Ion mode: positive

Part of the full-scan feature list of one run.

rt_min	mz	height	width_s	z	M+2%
1.96	617.202	1.3e4	3	1	-
1.96	240.102	7.1e3	3	-	-
1.96	216.194	4.8e3	3	-	-
1.96	189.962	3.0e3	12	-	-
1.97	135.030	8.8e3	2	-	-
1.97	488.236	6.3e3	2	1	-
1.97	382.063	4.9e3	2	-	-
1.97	187.056	3.2e3	6	-	-
1.97	262.083	3.2e3	2	-	-
1.97	409.898	7.9e3	2	3	-
1.97	218.977	3.8e3	5	-	-
1.97	173.043	3.4e3	1	-	-
1.98	151.061	1.5e4	2	-	-
1.98	509.248	3.7e3	2	2	-
1.98	265.080	2.0e4	2	1	-
1.98	159.028	9.0e3	1	-	-
1.98	350.704	5.0e3	2	2	-
1.98	327.049	4.7e3	2	-	-
1.98	377.144	3.9e3	2	-	-
1.98	354.178	3.1e3	2	2	-
1.98	170.545	3.0e3	2	-	-
1.99	367.054	3.6e3	2	-	-
2.00	221.090	9.8e3	3	-	-
2.00	471.241	6.3e3	2	-	-
2.00	112.005	3.0e3	6	-	-
2.01	177.954	7.9e3	20	-	-
2.01	79.018	4.9e3	20	-	-
2.01	220.023	4.0e3	9	-	-
2.02	198.940	1.9e4	1	-	-
2.02	188.919	1.4e4	1	-	-
2.02	77.038	1.2e4	2	-	-
2.02	273.955	1.2e4	9	-	-
2.02	231.908	1.1e4	15	-	-
2.02	141.001	1.1e4	23	-	-
2.02	100.110	7.6e3	1	-	-
2.02	101.949	6.3e3	16	-	-
2.02	216.951	3.9e3	2	-	-
2.02	86.095	3.7e3	2	-	-
2.02	141.958	1.8e4	24	-	-
2.02	290.945	7.2e3	19	-	-
2.02	291.069	6.8e3	2	-	-
2.02	218.151	6.0e3	3	-	-
2.02	203.033	5.0e3	18	-	-
2.02	398.208	3.9e3	3	-	-
2.02	111.009	3.6e3	19	-	-
2.02	182.984	3.5e3	23	-	-
2.03	308.086	2.2e4	1	-	-
2.03	110.008	1.9e4	24	-	-
2.03	128.019	1.6e4	9	-	-
2.03	153.039	8.6e3	2	-	-
2.03	324.057	6.2e3	1	-	-
2.03	129.979	4.3e3	22	-	-
2.04	159.968	5.8e3	19	-	-
2.04	426.662	3.8e3	2	-	-
2.04	160.987	1.4e4	19	-	-
2.04	407.687	1.3e4	2	2	-
2.04	348.101	6.8e3	2	-	-
2.04	248.059	3.5e3	3	-	-
2.04	274.961	3.0e3	6	-	-
2.05	255.010	3.2e3	6	-	-
2.05	187.097	1.0e4	2	-	-
2.05	390.209	5.1e3	2	-	-
2.06	273.058	1.4e4	2	-	-
2.06	137.044	8.1e3	2	-	-
2.06	216.086	3.3e3	5	-	-
2.06	165.046	6.6e3	24	-	-
2.06	194.153	6.2e3	10	-	-
2.06	342.089	5.2e3	2	-	-
2.06	236.999	4.7e3	9	-	-
2.06	276.177	3.9e3	2	-	-
2.06	431.709	3.6e3	2	-	-
2.07	311.125	1.5e4	2	1	-
2.07	295.128	1.0e4	2	1	-
2.07	218.148	6.1e3	3	-	-
2.07	481.207	3.9e3	2	2	-
2.07	358.695	3.1e3	2	-	-
2.07	255.942	1.1e4	4	-	-
2.07	134.117	5.6e3	23	-	-
2.07	202.012	4.8e3	10	-	-
2.08	154.989	6.2e3	13	-	-
2.08	272.936	5.9e3	3	-	-
2.08	290.159	2.1e4	2	1	-
2.08	218.974	4.8e3	4	-	-
2.08	208.943	3.4e3	19	-	-
2.09	405.159	5.9e3	3	-	-
2.09	340.070	3.2e3	2	-	-
2.09	302.195	7.6e3	1	1	-
2.09	126.990	5.1e3	19	-	-
2.09	375.871	4.8e3	2	-	-
2.10	173.928	3.5e3	24	-	-
2.10	279.089	7.3e3	7	-	-
2.10	331.133	4.0e3	2	-	-
2.11	242.100	1.9e4	2	-	-
2.11	317.100	4.4e3	2	-	-
2.11	383.022	3.5e3	3	-	-
2.11	650.253	3.4e3	2	-	-
2.11	377.535	3.2e3	2	3	-
2.11	344.607	8.9e3	2	-	-
2.11	138.542	8.1e3	2	-	-
2.11	129.537	8.0e3	2	-	-
2.11	150.050	7.3e3	2	-	-
2.11	276.075	7.2e3	2	-	-
2.11	236.073	6.1e3	2	-	-
2.11	299.091	5.7e3	2	-	-
2.11	195.122	5.6e3	2	-	-
2.11	233.077	3.2e3	2	-	-
2.12	170.081	7.1e3	2	-	-
2.12	393.230	5.4e3	2	2	-
2.12	218.977	4.4e3	2	-	-
2.12	481.760	3.6e3	1	2	-
2.12	321.512	3.3e3	2	-	-
2.12	170.079	7.3e3	3	-	-
2.12	236.995	4.3e3	3	-	-
2.13	367.705	9.3e3	3	2	-
2.13	367.957	7.3e3	2	-	-
2.13	489.938	6.2e3	3	3	-
2.13	189.122	3.2e3	2	-	-
2.13	377.194	3.1e3	2	-	-
2.13	350.085	2.0e4	2	1	-
2.13	312.129	1.7e4	2	1	-
2.13	368.855	6.0e3	3	3	-
2.13	195.965	3.5e3	12	-	-
2.14	384.114	1.0e4	2	1	-
2.14	273.955	8.7e3	5	-	-
2.15	260.149	2.0e4	2	-	-
2.15	218.148	6.4e3	5	-	-
2.15	521.272	5.3e3	2	2	-
2.15	176.553	4.9e3	24	-	-
2.15	139.987	4.8e3	24	-	-
2.15	201.121	3.7e3	2	-	-
2.15	255.010	3.1e3	8	-	-
2.15	247.128	1.3e4	3	-	-
2.15	347.851	1.2e4	2	3	-
2.15	158.961	6.5e3	20	-	-
2.15	154.990	5.8e3	14	-	-
2.15	315.531	4.9e3	2	-	-
2.15	218.974	4.5e3	3	-	-
2.15	201.126	3.9e3	2	-	-
2.15	407.215	3.4e3	2	2	-
2.15	360.498	3.2e3	2	-	-
2.16	128.019	1.5e4	11	-	-
2.16	218.151	7.0e3	3	-	-
2.16	236.070	6.5e3	12	-	-
2.16	295.090	3.5e3	2	-	-
2.16	220.023	3.3e3	6	-	-
2.17	232.154	5.3e3	2	-	-
2.17	139.017	8.5e3	23	-	-
2.17	390.202	6.3e3	2	3	-
2.17	243.133	5.2e3	2	-	-
2.17	362.671	3.9e3	2	-	-
2.18	482.890	5.0e3	2	3	-
2.18	362.419	4.4e3	2	-	-
2.18	149.108	4.0e3	3	-	-
2.19	145.064	1.4e4	2	-	-
2.19	305.126	9.0e3	2	-	-
2.19	190.086	8.9e3	2	-	-
2.19	302.121	8.5e3	2	-	-
2.19	249.159	7.5e3	2	-	-
2.19	368.119	4.9e3	2	-	-
2.19	115.054	4.5e3	2	-	-
2.19	371.227	3.4e3	2	-	-
2.19	225.121	1.1e4	3	-	-
2.19	284.168	3.2e3	3	-	-
2.20	255.942	1.2e4	2	-	-
2.20	306.142	5.2e3	2	-	-
2.20	207.109	6.2e3	2	-	-
2.20	239.966	5.9e3	19	-	-
2.21	167.013	1.4e4	16	-	-
2.21	218.977	5.3e3	4	-	-
2.21	543.277	4.7e3	2	-	-
2.21	257.975	7.7e3	6	-	-
2.21	272.933	6.3e3	12	-	-
2.21	381.720	4.6e3	2	2	-
2.22	118.122	6.3e3	18	-	-
2.22	215.093	6.2e3	24	-	-
2.22	272.936	6.1e3	4	-	-
2.22	381.471	5.6e3	1	-	-
2.22	70.012	5.3e3	23	-	-
2.22	334.159	4.2e3	2	-	-
2.22	147.035	3.4e3	23	-	-
2.22	255.945	1.1e4	3	-	-
2.22	247.128	7.1e3	2	-	-
2.22	151.034	5.7e3	20	-	-
2.22	344.179	5.5e3	2	-	-
2.22	446.262	3.6e3	2	-	-
2.22	89.507	3.3e3	23	-	-
2.23	517.266	5.4e3	3	1	-
2.23	517.260	4.8e3	2	1	-
2.23	384.188	4.5e3	2	-	-
2.23	149.058	3.1e3	2	-	-
2.24	309.990	7.8e3	3	-	-
2.25	169.046	1.7e4	2	-	-
2.25	157.034	1.5e4	2	2	-
2.25	429.038	1.3e4	2	-	-
2.25	466.984	1.2e4	2	-	-
2.25	104.518	1.0e4	3	-	-
2.25	218.151	8.9e3	3	-	-
2.25	347.041	8.1e3	2	-	-
2.25	537.049	7.4e3	2	-	-
2.25	335.062	7.1e3	2	-	-
